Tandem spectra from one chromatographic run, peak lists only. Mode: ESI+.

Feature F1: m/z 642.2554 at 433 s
183.0343:27.3;
199.0529:18.4;
241.0625:43.1;
242.0718:18.3;
297.0428:12.0;
310.0801:11.7;
310.0969:11.7;
310.1350:100.0;
313.1204:23.6;
336.0880:11.6;
336.1094:22.1;
338.0829:26.2;
356.1270:14.4;
364.0914:13.3;
364.1395:10.9;
379.1303:10.5;
382.1065:20.5;
400.1280:93.6;
400.2203:10.2;
405.1324:10.2;
407.1346:10.2;
407.1548:27.4;
408.1634:19.2;
425.1615:16.4;
451.1394:47.8;
452.1499:17.6;
469.1281:19.8;
469.1549:67.8

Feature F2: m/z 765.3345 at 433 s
263.0605:3.3;
263.0708:6.7;
281.0838:6.9;
402.1517:2.6;
404.1548:2.6;
487.1883:100.0;
503.5694:2.9;
505.1973:77.5;
523.2051:93.4;
747.3420:2.3;
765.3329:26.6

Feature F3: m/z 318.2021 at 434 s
55.0569:17.5;
60.0478:23.6;
72.0822:100.0;
84.0485:2.1;
86.0970:41.7;
87.0546:3.3;
97.9909:2.0;
111.0915:2.4;
128.1112:5.7;
132.1016:52.8;
159.1104:41.8;
166.0514:5.9;
169.0949:2.3;
172.0923:2.7;
173.1281:43.0;
182.0309:2.7;
183.1102:5.1;
187.1065:27.2;
201.1279:13.6;
212.0641:2.2;
219.1317:95.6;
243.1393:7.1;
272.1799:2.5;
300.1046:2.6;
300.1805:2.6

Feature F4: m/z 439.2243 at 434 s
70.0658:3.2;
132.1071:5.5;
196.0925:100.0;
197.0952:75.6;
197.1287:2.7;
225.1221:2.9;
243.1360:3.5;
253.0933:4.0;
265.1152:28.2;
265.1354:2.1;
266.1122:6.2;
266.1277:18.1;
307.0620:4.4;
307.1287:2.2;
351.1518:4.7;
385.1527:5.0;
391.1304:5.0

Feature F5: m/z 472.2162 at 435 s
86.0931:13.5;
170.0097:10.8;
173.1038:5.5;
173.1289:3.6;
184.0258:12.2;
185.0259:1.9;
196.9962:5.8;
197.1300:7.8;
228.1316:14.6;
253.0413:2.2;
253.0694:4.4;
282.0608:7.0;
297.0820:4.8;
298.1252:2.4;
340.0845:2.5;
361.1711:5.3;
392.1317:2.7;
408.1500:5.6;
410.1411:2.8;
410.1668:23.8;
428.1750:2.9;
472.2137:100.0

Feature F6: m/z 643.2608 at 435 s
155.9743:3.9;
199.0520:2.4;
225.0386:5.2;
241.0629:4.8;
243.0748:2.4;
251.0395:4.6;
253.0638:8.3;
281.0589:24.8;
297.0494:12.3;
297.1365:9.0;
310.0852:6.8;
310.1411:11.6;
311.0756:2.7;
311.1258:3.4;
311.1443:9.9;
314.1254:4.8;
322.0790:2.8;
338.0856:5.0;
390.1259:7.6;
400.1485:3.5;
401.1094:8.5;
401.1318:15.5;
401.2229:5.4;
408.1559:58.7;
408.1779:15.6;
424.1662:2.4;
452.1444:100.0;
470.1597:60.4

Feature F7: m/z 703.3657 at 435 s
188.0683:8.3;
197.1304:2.4;
213.1332:3.4;
217.1218:4.3;
235.1370:7.1;
245.1124:36.9;
263.1426:7.0;
269.0825:2.4;
341.1797:8.0;
342.1662:100.0;
360.1902:2.2;
423.2032:10.7;
441.2264:2.4;
441.2399:5.5;
442.1806:4.9;
443.1753:4.9;
443.2050:4.9;
460.1941:13.6;
461.1281:16.1;
461.1686:8.7;
461.1951:18.6;
461.2350:16.1;
503.1707:7.8;
529.2236:4.0;
530.2224:6.7;
530.2386:6.7;
533.2016:10.7

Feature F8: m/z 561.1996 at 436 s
144.1022:12.2;
159.1121:11.6;
182.0273:11.0;
187.1109:16.7;
188.1068:13.8;
200.0376:11.5;
219.1293:43.3;
220.1373:15.1;
245.0277:12.7;
247.1064:22.4;
254.0752:26.0;
297.0409:17.5;
301.1208:42.4;
314.0446:25.2;
314.0656:18.0;
318.1958:23.6;
318.2131:23.6;
319.1244:60.0;
319.2031:100.0;
338.0773:37.4;
370.0817:39.2;
378.1230:15.8;
388.0846:32.1;
388.1335:48.1;
388.1793:12.0;
523.2124:14.0;
543.2944:33.2;
561.2059:24.1

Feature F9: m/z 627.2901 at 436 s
168.0695:4.4;
212.0589:29.3;
263.0714:2.3;
265.0829:3.3;
281.0809:3.6;
297.1505:3.6;
322.1156:3.9;
333.1476:3.1;
385.1611:38.5;
392.1853:8.3;
436.1741:100.0;
452.7503:4.1;
454.1848:60.0;
627.2955:5.1

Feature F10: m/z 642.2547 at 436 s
172.9998:7.0;
183.0318:13.8;
199.0548:10.0;
241.0619:22.6;
242.0680:9.0;
284.0804:6.0;
297.0774:7.6;
310.1339:100.0;
313.1224:22.7;
320.1093:7.9;
327.1097:8.0;
336.0966:26.8;
337.0971:6.5;
338.0898:22.8;
364.1266:23.7;
378.0996:13.8;
379.1434:20.7;
379.1675:6.9;
382.1039:11.3;
400.1193:18.5;
400.1373:37.9;
407.1509:26.8;
408.0962:7.2;
451.1317:38.6;
451.1562:13.2;
469.1551:61.2;
470.1566:5.8;
642.2583:6.7

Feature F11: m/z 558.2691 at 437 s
144.0828:3.7;
145.0851:2.9;
152.0343:2.5;
166.0537:7.3;
168.0713:8.3;
173.1051:2.7;
212.0610:49.4;
230.0702:5.7;
238.0966:2.7;
272.0800:3.4;
297.1300:2.7;
297.1446:10.1;
379.1596:2.0;
385.0598:3.0;
385.1640:100.0

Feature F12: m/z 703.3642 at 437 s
70.0712:2.2;
136.0783:2.3;
169.1348:3.5;
235.1413:8.2;
245.1113:29.3;
263.1345:2.2;
287.0877:3.0;
342.1647:100.0;
380.1137:2.6;
422.1794:3.6;
441.2348:4.2;
441.2504:4.7;
459.2444:2.8;
529.2241:3.1;
530.0929:4.1;
530.2184:4.1;
533.1711:2.0;
533.1985:4.1;
703.3640:48.4

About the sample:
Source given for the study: vinegar
Acquired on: Agilent 5977B,  TripleTOF5600
Material: commercial vinegar
Dataset: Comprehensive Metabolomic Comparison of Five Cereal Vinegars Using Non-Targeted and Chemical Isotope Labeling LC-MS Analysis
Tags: GC-MS, LC-MS
